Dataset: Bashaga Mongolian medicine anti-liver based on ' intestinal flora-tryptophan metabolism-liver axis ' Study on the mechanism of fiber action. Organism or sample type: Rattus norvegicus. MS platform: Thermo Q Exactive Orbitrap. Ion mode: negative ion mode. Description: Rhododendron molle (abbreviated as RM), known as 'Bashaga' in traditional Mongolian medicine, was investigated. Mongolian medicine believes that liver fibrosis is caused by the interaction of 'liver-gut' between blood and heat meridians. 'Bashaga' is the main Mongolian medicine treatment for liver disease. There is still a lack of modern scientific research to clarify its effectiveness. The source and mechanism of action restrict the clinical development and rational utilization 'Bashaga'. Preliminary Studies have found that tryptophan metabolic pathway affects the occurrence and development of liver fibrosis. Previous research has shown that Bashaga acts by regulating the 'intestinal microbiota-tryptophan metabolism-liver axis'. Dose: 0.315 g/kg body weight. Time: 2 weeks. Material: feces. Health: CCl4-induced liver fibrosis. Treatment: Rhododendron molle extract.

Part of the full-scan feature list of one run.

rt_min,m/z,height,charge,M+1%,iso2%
0.74,116.927,6.7e6,-,-,-
0.74,115.919,9.5e5,1,4,-
0.74,117.927,7.5e5,-,-,-
0.96,117.927,7.4e5,-,-,-
1.10,209.948,9.3e6,1,12,14
1.13,275.906,1.0e6,1,16,-
1.17,272.959,5.3e7,1,30,27
1.17,289.949,2.9e7,1,27,27
1.17,158.977,1.7e7,1,2,14
1.17,386.939,1.6e7,-,-,-
1.17,306.939,1.2e7,1,28,27
1.17,387.940,7.5e6,-,-,-
1.17,288.936,6.9e6,1,11,13
1.17,244.963,6.9e6,1,23,26
1.17,402.916,6.9e6,1,25,24
1.17,388.936,6.5e6,1,32,13
1.17,175.968,4.7e6,1,13,14
1.17,261.954,3.8e6,1,26,26
1.17,500.919,3.7e6,-,-,-
1.17,472.924,3.6e6,-,-,-
1.17,516.896,3.0e6,-,-,-
1.17,130.982,2.9e6,1,3,13
1.17,174.955,2.7e6,1,4,-
1.17,502.917,2.3e6,1,44,-
1.17,501.920,2.2e6,-,-,-
1.17,403.929,2.1e6,-,-,-
1.17,474.922,2.1e6,1,43,24
1.17,159.978,2.0e6,1,18,4
1.17,473.925,1.9e6,-,-,-
1.17,262.930,1.8e6,1,24,55
1.17,114.987,1.7e6,1,14,16
1.17,358.944,1.6e6,-,-,-
1.17,278.944,1.5e6,1,29,30
1.17,426.918,1.5e6,-,-,-
1.17,305.926,1.4e6,-,-,-
1.17,419.907,1.2e6,1,22,36
1.17,518.894,1.1e6,-,-,-
1.17,405.926,1.0e6,1,24,14
1.17,488.902,9.9e5,-,-,-
1.17,404.930,9.8e5,-,-,-
